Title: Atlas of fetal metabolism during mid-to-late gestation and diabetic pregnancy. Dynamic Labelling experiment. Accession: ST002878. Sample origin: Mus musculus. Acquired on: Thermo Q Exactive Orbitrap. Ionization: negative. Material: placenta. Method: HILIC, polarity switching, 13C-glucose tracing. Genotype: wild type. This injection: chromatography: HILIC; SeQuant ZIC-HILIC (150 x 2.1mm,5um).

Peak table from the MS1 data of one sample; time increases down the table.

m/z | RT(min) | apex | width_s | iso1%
387.106 | 9.07 | 2.0e4 | 17 | -
267.957 | 9.07 | 1.5e4 | 48 | -
155.945 | 9.07 | 1.4e4 | 14 | -
347.986 | 9.07 | 1.2e4 | 42 | -
431.096 | 9.07 | 1.1e4 | 14 | -
175.023 | 9.13 | 1.3e5 | 21 | -
224.914 | 9.13 | 1.2e5 | 64 | -
180.520 | 9.13 | 9.7e4 | 21 | -
281.003 | 9.13 | 8.8e4 | 21 | -
282.083 | 9.13 | 7.1e4 | 21 | -
406.013 | 9.13 | 6.8e4 | 17 | -
482.008 | 9.13 | 5.5e4 | 17 | -
264.907 | 9.13 | 4.5e4 | 51 | -
600.126 | 9.13 | 4.4e4 | 14 | -
503.989 | 9.13 | 3.3e4 | 17 | -
263.041 | 9.13 | 3.2e4 | 38 | -
427.994 | 9.13 | 2.6e4 | 14 | -
525.971 | 9.13 | 2.5e4 | 14 | -
400.005 | 9.13 | 2.3e4 | 14 | -
220.917 | 9.13 | 1.6e4 | 45 | -
170.081 | 9.13 | 1.3e4 | 71 | -
263.035 | 9.19 | 7.3e4 | 17 | -
199.000 | 9.19 | 7.0e4 | 24 | -
378.980 | 9.19 | 4.8e4 | 21 | -
332.109 | 9.19 | 2.2e4 | 17 | -
196.927 | 9.19 | 1.8e4 | 71 | -
294.027 | 9.19 | 1.6e4 | 24 | -
298.023 | 9.25 | 8.6e4 | 17 | -
226.038 | 9.25 | 7.3e4 | 13 | -
234.912 | 9.25 | 6.4e4 | 44 | -
264.038 | 9.25 | 5.6e4 | 17 | -
252.923 | 9.25 | 4.1e4 | 47 | -
356.998 | 9.25 | 4.0e4 | 17 | -
336.998 | 9.25 | 3.8e4 | 20 | -
138.979 | 9.25 | 3.4e4 | 17 | -
383.998 | 9.25 | 2.6e4 | 17 | -
373.098 | 9.25 | 2.5e4 | 17 | -
440.026 | 9.25 | 2.4e4 | 14 | -
312.890 | 9.25 | 1.9e4 | 34 | -
331.070 | 9.25 | 1.6e4 | 58 | -
146.035 | 9.25 | 1.3e4 | 24 | -
109.940 | 9.25 | 1.3e4 | 34 | -
294.178 | 9.25 | 1.0e4 | 35 | -
346.054 | 9.30 | 1.3e5 | 24 | -
625.945 | 9.30 | 1.2e5 | 20 | 16
647.927 | 9.30 | 1.1e5 | 20 | -
103.002 | 9.30 | 8.6e4 | 20 | -
571.932 | 9.30 | 8.6e4 | 17 | -
669.909 | 9.30 | 7.6e4 | 20 | -
543.942 | 9.30 | 6.3e4 | 17 | -
349.053 | 9.30 | 6.3e4 | 20 | -
158.923 | 9.30 | 5.8e4 | 20 | -
308.977 | 9.30 | 5.8e4 | 17 | -
318.093 | 9.30 | 4.7e4 | 17 | -
565.924 | 9.30 | 4.1e4 | 17 | -
511.003 | 9.30 | 4.0e4 | 17 | -
149.008 | 9.30 | 2.9e4 | 37 | -
254.033 | 9.30 | 2.9e4 | 13 | -
192.022 | 9.30 | 2.2e4 | 50 | -
564.061 | 9.30 | 2.1e4 | 13 | -
789.867 | 9.30 | 2.1e4 | 13 | -
126.497 | 9.30 | 2.1e4 | 13 | -
166.060 | 9.30 | 1.6e4 | 27 | -
663.900 | 9.30 | 1.6e4 | 13 | -
307.150 | 9.30 | 1.6e4 | 24 | -
323.027 | 9.36 | 8.7e4 | 20 | -
424.975 | 9.36 | 6.2e4 | 17 | -
271.999 | 9.36 | 6.0e4 | 17 | -
593.913 | 9.36 | 4.4e4 | 17 | -
168.980 | 9.36 | 3.7e4 | 20 | -
118.997 | 9.36 | 3.5e4 | 24 | -
211.000 | 9.36 | 3.4e4 | 20 | -
73.913 | 9.36 | 3.0e4 | 14 | -
763.188 | 9.36 | 2.8e4 | 24 | -
691.891 | 9.36 | 2.7e4 | 17 | -
242.113 | 9.36 | 2.7e4 | 14 | -
587.906 | 9.36 | 2.1e4 | 13 | -
685.882 | 9.36 | 1.9e4 | 13 | -
215.055 | 9.36 | 1.6e4 | 82 | -
141.091 | 9.36 | 1.6e4 | 924 | -
94.982 | 9.36 | 1.5e4 | 57 | -
155.070 | 9.36 | 1.1e4 | 27 | -
317.098 | 9.41 | 1.7e5 | 17 | -
261.072 | 9.41 | 5.9e4 | 17 | -
288.083 | 9.41 | 4.2e4 | 21 | -
243.061 | 9.41 | 3.8e4 | 14 | -
991.286 | 9.41 | 3.2e4 | 21 | 35
567.151 | 9.41 | 2.7e4 | 24 | -
587.180 | 9.41 | 2.2e4 | 24 | -
307.994 | 9.41 | 1.8e4 | 51 | -
504.163 | 9.41 | 1.6e4 | 17 | -
330.879 | 9.41 | 1.1e4 | 34 | -
122.023 | 9.41 | 1.1e4 | 27 | -
83.012 | 9.41 | 9.8e3 | 21 | -
96.987 | 9.41 | 9.8e3 | 24 | -
687.194 | 9.47 | 5.6e4 | 24 | 32
991.687 | 9.47 | 5.6e4 | 21 | -
991.487 | 9.47 | 5.4e4 | 21 | -
206.949 | 9.47 | 4.4e4 | 55 | -
826.071 | 9.47 | 4.3e4 | 21 | 58
991.887 | 9.47 | 4.1e4 | 17 | -
113.023 | 9.47 | 3.6e4 | 31 | -
304.900 | 9.47 | 3.2e4 | 45 | -
992.089 | 9.47 | 3.1e4 | 17 | -
826.406 | 9.47 | 2.8e4 | 21 | -
545.170 | 9.47 | 2.5e4 | 27 | -
312.010 | 9.47 | 2.3e4 | 41 | -
370.871 | 9.47 | 1.9e4 | 45 | -
589.134 | 9.47 | 1.8e4 | 14 | -
226.980 | 9.47 | 1.8e4 | 31 | -
215.046 | 9.47 | 1.7e4 | 54 | -
377.981 | 9.47 | 1.5e4 | 31 | -
268.923 | 9.47 | 1.4e4 | 27 | -
274.140 | 9.53 | 1.7e5 | 17 | -
742.065 | 9.53 | 1.7e5 | 17 | 28
228.931 | 9.53 | 1.6e5 | 45 | -
309.505 | 9.53 | 1.1e5 | 17 | -
188.938 | 9.53 | 1.1e5 | 55 | -
204.912 | 9.53 | 7.2e4 | 58 | -
302.146 | 9.53 | 6.4e4 | 14 | -
244.905 | 9.53 | 5.7e4 | 48 | -
294.902 | 9.53 | 4.5e4 | 45 | -
334.895 | 9.53 | 4.4e4 | 27 | -
338.065 | 9.53 | 4.0e4 | 17 | -
310.876 | 9.53 | 3.6e4 | 45 | -
216.933 | 9.53 | 3.1e4 | 14 | -
173.956 | 9.53 | 3.0e4 | 17 | -
110.968 | 9.53 | 2.6e4 | 14 | -
825.904 | 9.53 | 2.6e4 | 27 | 150
229.045 | 9.53 | 2.4e4 | 17 | -
277.924 | 9.53 | 2.1e4 | 35 | -
400.867 | 9.53 | 2.0e4 | 31 | -
238.928 | 9.53 | 1.9e4 | 55 | -
304.077 | 9.53 | 1.9e4 | 14 | -
350.869 | 9.53 | 1.8e4 | 42 | -
166.060 | 9.53 | 1.8e4 | 37 | -
312.913 | 9.53 | 1.7e4 | 35 | -
187.060 | 9.53 | 1.6e4 | 48 | -
147.066 | 9.53 | 1.5e4 | 55 | -
125.023 | 9.53 | 1.3e4 | 119 | -
156.950 | 9.53 | 1.0e4 | 14 | -
146.071 | 9.53 | 9.9e3 | 41 | -
162.959 | 9.59 | 1.2e5 | 48 | -
232.923 | 9.59 | 8.8e4 | 17 | -
683.163 | 9.59 | 2.5e4 | 14 | -
767.243 | 9.59 | 2.3e4 | 34 | -
155.945 | 9.59 | 2.1e4 | 14 | -
247.056 | 9.59 | 2.1e4 | 14 | -
174.953 | 9.59 | 2.0e4 | 14 | -
171.959 | 9.59 | 2.0e4 | 42 | -
868.291 | 9.59 | 1.9e4 | 34 | -
220.935 | 9.59 | 1.5e4 | 35 | -
206.966 | 9.65 | 6.9e4 | 17 | -
337.043 | 9.65 | 6.4e4 | 17 | -
208.934 | 9.65 | 4.8e4 | 21 | -
228.948 | 9.65 | 2.6e4 | 17 | -
250.947 | 9.65 | 1.1e4 | 17 | -
303.082 | 9.70 | 2.3e5 | 14 | 13
210.971 | 9.70 | 1.8e5 | 24 | -
236.022 | 9.70 | 1.4e5 | 17 | -
285.072 | 9.70 | 1.3e5 | 14 | 12
270.938 | 9.70 | 1.0e5 | 14 | -
287.952 | 9.70 | 6.8e4 | 21 | -
366.925 | 9.70 | 6.2e4 | 14 | -
216.917 | 9.70 | 5.8e4 | 27 | -
138.986 | 9.70 | 5.7e4 | 24 | -
209.975 | 9.70 | 4.3e4 | 21 | -
289.948 | 9.70 | 3.3e4 | 17 | -
348.915 | 9.70 | 3.1e4 | 10 | -
290.945 | 9.70 | 1.9e4 | 17 | -
204.998 | 9.76 | 1.7e5 | 20 | -
226.940 | 9.76 | 1.3e5 | 17 | -
105.018 | 9.76 | 1.1e5 | 20 | -
288.958 | 9.76 | 1.0e5 | 14 | -
285.962 | 9.76 | 9.5e4 | 10 | -
134.914 | 9.76 | 8.8e4 | 23 | -
116.981 | 9.76 | 7.7e4 | 24 | -
162.956 | 9.76 | 7.0e4 | 23 | -
366.935 | 9.76 | 6.9e4 | 14 | -
313.003 | 9.76 | 6.6e4 | 27 | -
332.029 | 9.76 | 5.7e4 | 17 | -
478.085 | 9.76 | 4.9e4 | 13 | -
120.936 | 9.76 | 4.3e4 | 23 | -
158.081 | 9.76 | 4.0e4 | 20 | -
229.951 | 9.76 | 3.2e4 | 17 | -
136.951 | 9.76 | 1.8e4 | 17 | -
269.248 | 9.76 | 1.7e4 | 322 | -
193.025 | 9.76 | 1.4e4 | 20 | -
155.106 | 9.76 | 1.3e4 | 691 | -
753.074 | 9.82 | 2.1e5 | 17 | 28
667.062 | 9.82 | 1.4e5 | 17 | 47
138.969 | 9.82 | 1.3e5 | 17 | -
829.060 | 9.82 | 1.2e5 | 17 | -
677.087 | 9.82 | 1.1e5 | 20 | 29
96.962 | 9.82 | 1.1e5 | 17 | -
775.056 | 9.82 | 1.0e5 | 17 | 25
296.062 | 9.82 | 9.6e4 | 14 | -
649.097 | 9.82 | 9.2e4 | 14 | -
246.061 | 9.82 | 7.4e4 | 13 | -
96.954 | 9.82 | 6.8e4 | 14 | -
665.065 | 9.82 | 6.5e4 | 17 | -
275.087 | 9.82 | 6.0e4 | 14 | -
254.077 | 9.82 | 4.6e4 | 14 | -
610.054 | 9.82 | 4.5e4 | 17 | -
318.093 | 9.82 | 4.2e4 | 20 | -
333.027 | 9.82 | 3.9e4 | 17 | -
254.990 | 9.82 | 3.1e4 | 17 | -
143.045 | 9.82 | 2.9e4 | 17 | -
297.081 | 9.82 | 2.9e4 | 17 | -
482.100 | 9.82 | 2.6e4 | 14 | -
693.061 | 9.82 | 2.5e4 | 14 | -
895.006 | 9.82 | 2.2e4 | 14 | -
241.216 | 9.82 | 1.8e4 | 235 | -
699.070 | 9.82 | 1.7e4 | 20 | -
326.042 | 9.82 | 1.6e4 | 30 | -
297.242 | 9.82 | 1.3e4 | 62 | -
131.070 | 9.82 | 1.2e4 | 41 | -
319.565 | 9.87 | 1.4e5 | 17 | 33
611.090 | 9.87 | 1.0e5 | 17 | -
851.041 | 9.87 | 8.3e4 | 17 | -
797.038 | 9.87 | 4.8e4 | 17 | -
873.025 | 9.87 | 4.7e4 | 17 | -
671.079 | 9.87 | 4.7e4 | 14 | -
145.050 | 9.87 | 4.1e4 | 69 | -
769.048 | 9.87 | 3.6e4 | 14 | -
482.260 | 9.87 | 3.1e4 | 14 | -
246.991 | 9.87 | 2.8e4 | 17 | -
131.035 | 9.87 | 2.5e4 | 61 | -
476.069 | 9.87 | 2.5e4 | 14 | -
155.044 | 9.87 | 2.2e4 | 14 | -
819.019 | 9.87 | 2.1e4 | 17 | -
122.034 | 9.87 | 2.1e4 | 91 | -
152.985 | 9.87 | 1.9e4 | 17 | -
96.991 | 9.87 | 1.5e4 | 95 | -
105.054 | 9.87 | 1.2e4 | 44 | -
240.142 | 9.87 | 1.1e4 | 96 | -
98.963 | 9.92 | 1.8e5 | 23 | -
196.922 | 9.92 | 1.6e5 | 14 | -
260.872 | 9.92 | 1.5e5 | 13 | -
336.857 | 9.92 | 1.4e5 | 10 | -
97.958 | 9.92 | 1.4e5 | 23 | -
96.962 | 9.92 | 1.3e5 | 10 | -
238.890 | 9.92 | 1.1e5 | 23 | -
218.904 | 9.92 | 1.0e5 | 17 | -
253.913 | 9.92 | 9.1e4 | 10 | -
330.891 | 9.92 | 8.2e4 | 17 | -
254.910 | 9.92 | 8.0e4 | 17 | -
175.935 | 9.92 | 6.8e4 | 10 | -
232.882 | 9.92 | 6.7e4 | 17 | -
276.557 | 9.92 | 6.6e4 | 13 | -
308.047 | 9.92 | 6.6e4 | 23 | -
358.839 | 9.92 | 6.5e4 | 10 | -
254.903 | 9.92 | 6.3e4 | 17 | -
176.932 | 9.92 | 6.1e4 | 20 | -
395.086 | 9.92 | 5.6e4 | 16 | -
348.901 | 9.92 | 5.5e4 | 14 | -
218.943 | 9.92 | 4.8e4 | 17 | -
325.518 | 9.92 | 4.2e4 | 16 | -
139.038 | 9.92 | 4.2e4 | 16 | -
236.892 | 9.92 | 4.2e4 | 17 | -
925.232 | 9.92 | 4.0e4 | 14 | -
336.867 | 9.92 | 3.2e4 | 23 | -
576.103 | 9.92 | 2.7e4 | 13 | -
171.076 | 9.92 | 2.6e4 | 13 | -
286.002 | 9.92 | 2.4e4 | 23 | -
307.984 | 9.92 | 1.9e4 | 23 | -
218.912 | 9.92 | 1.9e4 | 24 | -
199.006 | 9.92 | 1.4e4 | 89 | -
170.995 | 9.99 | 2.1e5 | 112 | -
224.905 | 9.99 | 1.7e5 | 27 | -
139.005 | 9.99 | 1.3e5 | 105 | -
229.045 | 9.99 | 7.0e4 | 17 | -
264.898 | 9.99 | 6.1e4 | 30 | -
175.997 | 9.99 | 6.0e4 | 17 | -
273.037 | 9.99 | 5.4e4 | 17 | -
238.900 | 9.99 | 5.0e4 | 30 | -
260.882 | 9.99 | 4.4e4 | 16 | -
205.034 | 9.99 | 3.9e4 | 20 | -
243.061 | 9.99 | 3.6e4 | 13 | -
240.879 | 9.99 | 3.2e4 | 23 | -
652.043 | 9.99 | 2.5e4 | 13 | -
208.933 | 10.04 | 4.6e4 | 20 | -
374.985 | 10.04 | 3.3e4 | 14 | -
232.923 | 10.09 | 1.4e5 | 34 | -
929.296 | 10.09 | 3.8e4 | 31 | -
198.935 | 10.09 | 3.5e4 | 38 | -
173.128 | 10.09 | 2.5e4 | 13 | -
201.985 | 10.09 | 1.1e4 | 27 | -
307.150 | 10.09 | 1.0e4 | 24 | -
145.013 | 10.09 | 8.2e3 | 21 | -
83.012 | 10.09 | 8.1e3 | 24 | -
162.959 | 10.15 | 2.1e5 | 17 | -
224.914 | 10.15 | 1.0e5 | 164 | -
264.907 | 10.15 | 4.7e4 | 164 | -
304.900 | 10.15 | 4.0e4 | 161 | -
370.871 | 10.15 | 2.7e4 | 34 | -
238.928 | 10.15 | 2.2e4 | 34 | -
240.888 | 10.15 | 2.2e4 | 161 | -
280.881 | 10.15 | 2.0e4 | 137 | -
300.884 | 10.15 | 1.8e4 | 27 | -
436.843 | 10.15 | 1.4e4 | 24 | -
347.986 | 10.15 | 1.4e4 | 31 | -
216.927 | 10.15 | 1.3e4 | 89 | -
386.845 | 10.15 | 1.1e4 | 27 | -
198.917 | 10.15 | 1.1e4 | 21 | -
209.089 | 10.15 | 9.7e3 | 21 | -
359.869 | 10.15 | 8.5e3 | 38 | -
124.006 | 10.21 | 1.3e5 | 38 | -
336.015 | 10.21 | 9.4e4 | 21 | -
173.956 | 10.21 | 6.4e4 | 34 | 14
155.945 | 10.21 | 4.6e4 | 31 | -
166.974 | 10.21 | 3.4e4 | 30 | -
166.016 | 10.21 | 3.1e4 | 17 | -
463.965 | 10.21 | 2.8e4 | 17 | -
166.060 | 10.21 | 1.8e4 | 27 | -
286.012 | 10.21 | 1.7e4 | 352 | -
357.997 | 10.21 | 1.7e4 | 14 | -
272.018 | 10.21 | 1.4e4 | 27 | -
167.943 | 10.21 | 1.3e4 | 147 | -
267.957 | 10.21 | 1.3e4 | 27 | -
236.920 | 10.21 | 1.1e4 | 27 | -
174.039 | 10.21 | 8.8e3 | 24 | -
120.995 | 10.21 | 7.5e3 | 27 | -
174.953 | 10.27 | 4.3e4 | 31 | -
275.016 | 10.27 | 4.2e4 | 21 | -
625.184 | 10.27 | 4.0e4 | 14 | -
989.317 | 10.27 | 3.6e4 | 24 | 56
196.927 | 10.27 | 1.7e4 | 328 | -
599.095 | 10.27 | 1.5e4 | 38 | -
166.046 | 10.27 | 1.2e4 | 21 | -
110.071 | 10.27 | 7.6e3 | 27 | -
626.049 | 10.32 | 1.9e5 | 14 | 27
304.540 | 10.32 | 8.8e4 | 14 | -
648.031 | 10.32 | 8.6e4 | 17 | 30
303.035 | 10.32 | 7.6e4 | 17 | 38
220.504 | 10.32 | 5.9e4 | 14 | -
293.044 | 10.32 | 4.4e4 | 14 | -
670.013 | 10.32 | 4.2e4 | 14 | -
629.059 | 10.32 | 3.1e4 | 14 | -
632.069 | 10.32 | 2.7e4 | 14 | -
691.995 | 10.32 | 2.3e4 | 14 | -
724.026 | 10.32 | 1.7e4 | 14 | -
343.063 | 10.32 | 1.4e4 | 24 | -
294.178 | 10.32 | 1.0e4 | 34 | -
281.149 | 10.32 | 7.1e3 | 24 | -
463.997 | 10.38 | 1.2e5 | 21 | 12
362.049 | 10.38 | 1.1e5 | 17 | -
485.980 | 10.38 | 5.5e4 | 21 | -
371.537 | 10.38 | 5.2e4 | 14 | -
507.961 | 10.38 | 3.7e4 | 17 | -
744.081 | 10.38 | 3.3e4 | 14 | -
145.050 | 10.38 | 2.7e4 | 48 | -
323.027 | 10.38 | 1.9e4 | 14 | -
150.041 | 10.38 | 1.6e4 | 17 | -
545.170 | 10.38 | 1.4e4 | 21 | -
116.981 | 10.38 | 1.3e4 | 18 | -
184.060 | 10.38 | 9.0e3 | 24 | -
145.982 | 10.38 | 7.8e3 | 24 | -
162.959 | 10.44 | 2.0e5 | 17 | -
402.993 | 10.44 | 1.5e5 | 17 | -
272.882 | 10.44 | 1.1e5 | 25 | -
504.941 | 10.44 | 9.2e4 | 17 | -
526.923 | 10.44 | 5.4e4 | 17 | -
290.967 | 10.44 | 4.3e4 | 17 | -
211.000 | 10.44 | 1.6e4 | 14 | -
363.034 | 10.44 | 1.3e4 | 14 | -
280.263 | 10.44 | 1.1e4 | 140 | -
327.984 | 10.44 | 8.7e3 | 17 | -
135.049 | 10.44 | 8.3e3 | 31 | -
85.028 | 10.55 | 1.7e5 | 31 | -
304.060 | 10.55 | 7.2e4 | 17 | -
162.892 | 10.55 | 5.9e4 | 37 | -
546.072 | 10.55 | 5.7e4 | 14 | -
86.031 | 10.55 | 4.6e4 | 31 | -
156.893 | 10.55 | 3.5e4 | 37 | -
160.891 | 10.55 | 3.4e4 | 34 | -
557.064 | 10.55 | 3.4e4 | 14 | -
159.892 | 10.55 | 3.3e4 | 37 | -
161.892 | 10.55 | 2.4e4 | 17 | -
164.894 | 10.55 | 2.1e4 | 34 | -
158.891 | 10.55 | 2.0e4 | 37 | -
546.574 | 10.55 | 1.9e4 | 14 | -
87.035 | 10.55 | 1.8e4 | 14 | -
174.011 | 10.61 | 1.7e5 | 17 | -
130.021 | 10.61 | 1.6e5 | 24 | -
175.014 | 10.61 | 1.3e5 | 21 | -
88.011 | 10.61 | 1.2e5 | 17 | -
196.035 | 10.61 | 1.2e5 | 17 | -
235.986 | 10.61 | 8.6e4 | 17 | -
293.996 | 10.61 | 8.3e4 | 17 | -
274.975 | 10.61 | 8.1e4 | 17 | 27
340.946 | 10.61 | 7.9e4 | 17 | 30
372.969 | 10.61 | 7.8e4 | 14 | -
130.997 | 10.61 | 7.6e4 | 17 | -
230.985 | 10.61 | 7.3e4 | 17 | -
131.024 | 10.61 | 7.3e4 | 21 | -
332.959 | 10.61 | 7.0e4 | 17 | -
169.010 | 10.61 | 6.6e4 | 17 | -
236.989 | 10.61 | 6.0e4 | 17 | -
115.021 | 10.61 | 5.3e4 | 17 | -
